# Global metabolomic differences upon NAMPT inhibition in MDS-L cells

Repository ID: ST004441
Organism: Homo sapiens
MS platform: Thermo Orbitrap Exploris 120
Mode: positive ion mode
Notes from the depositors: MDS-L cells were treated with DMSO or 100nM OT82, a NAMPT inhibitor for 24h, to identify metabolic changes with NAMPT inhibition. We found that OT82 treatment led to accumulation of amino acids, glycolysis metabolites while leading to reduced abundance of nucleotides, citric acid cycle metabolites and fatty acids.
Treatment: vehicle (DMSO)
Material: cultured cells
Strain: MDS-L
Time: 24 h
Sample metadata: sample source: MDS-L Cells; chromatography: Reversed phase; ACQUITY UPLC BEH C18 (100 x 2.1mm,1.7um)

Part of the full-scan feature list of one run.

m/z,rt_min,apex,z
92.043,0.59,2.9e4,-
112.112,0.59,2.8e5,-
93.602,0.59,1.5e5,-
102.115,0.59,1.3e5,-
244.947,0.59,6.4e4,-
85.045,0.59,4.2e4,-
248.090,0.59,3.9e4,-
77.001,0.59,3.2e4,-
305.148,0.60,2.6e5,-
208.087,0.60,1.4e5,-
147.113,0.60,1.4e5,-
210.085,0.60,5.9e4,-
168.919,0.60,5.5e4,-
236.907,0.61,2.2e5,-
253.910,0.61,2.1e5,-
306.895,0.61,1.5e5,-
225.915,0.61,1.3e5,-
238.907,0.61,1.0e5,-
361.890,0.61,8.5e4,-
307.893,0.61,7.6e4,-
281.905,0.61,4.5e4,-
411.866,0.61,4.4e4,-
191.077,0.61,4.3e4,-
408.919,0.61,4.6e5,1
204.957,0.61,4.1e5,-
476.907,0.61,3.7e5,1
440.869,0.61,3.2e5,-
372.882,0.61,2.9e5,-
680.869,0.61,2.9e5,-
508.857,0.61,2.2e5,-
442.870,0.61,1.2e5,-
843.817,0.61,9.8e4,-
374.882,0.61,8.3e4,-
206.955,0.61,6.9e4,-
510.857,0.61,6.7e4,-
349.892,0.61,6.7e4,-
389.884,0.61,5.9e4,-
341.933,0.61,5.7e4,-
479.854,0.61,4.2e4,-
691.866,0.62,2.0e5,-
140.068,0.62,1.4e5,-
623.879,0.62,1.1e5,-
877.810,0.62,9.6e4,-
673.848,0.62,7.9e4,-
376.878,0.62,3.3e4,-
544.895,0.62,3.2e5,1
827.842,0.62,2.1e5,-
567.390,0.62,2.1e5,-
748.857,0.62,2.1e5,-
775.829,0.62,1.6e5,-
274.942,0.62,1.3e5,-
122.058,0.62,1.2e5,-
256.962,0.62,1.2e5,-
707.842,0.62,1.2e5,-
963.816,0.62,1.1e5,2
929.823,0.62,1.1e5,-
209.078,0.62,9.0e4,-
615.303,0.62,7.3e4,-
156.042,0.62,7.2e4,-
181.047,0.62,6.3e4,-
757.850,0.62,6.0e4,-
181.084,0.62,4.0e4,-
340.932,0.62,4.4e5,-
915.315,0.62,4.4e5,2
677.359,0.62,4.3e5,2
612.882,0.62,3.7e5,-
752.831,0.62,3.4e5,-
643.365,0.62,2.7e5,2
160.968,0.62,2.1e5,-
793.848,0.62,1.9e5,2
574.876,0.62,1.8e5,-
270.978,0.62,1.5e5,-
147.162,0.62,1.5e5,-
861.835,0.62,1.5e5,-
135.003,0.62,1.5e5,-
895.829,0.62,1.5e5,-
609.371,0.62,1.3e5,-
809.823,0.62,1.2e5,-
884.832,0.62,1.2e5,-
366.197,0.62,1.1e5,-
530.849,0.62,1.1e5,-
911.804,0.62,9.5e4,-
742.836,0.62,8.4e4,-
180.063,0.62,7.0e4,-
173.078,0.62,5.8e4,-
916.782,0.62,5.8e4,-
889.308,0.62,5.6e4,-
655.871,0.62,5.2e4,-
957.295,0.62,5.0e4,-
847.327,0.63,4.4e5,2
820.819,0.63,4.3e5,-
813.334,0.63,4.1e5,2
684.844,0.63,4.1e5,-
881.321,0.63,3.7e5,2
949.309,0.63,2.5e5,2
185.042,0.63,2.2e5,-
394.874,0.63,1.7e5,-
821.321,0.63,1.6e5,-
462.862,0.63,1.5e5,-
719.340,0.63,1.5e5,2
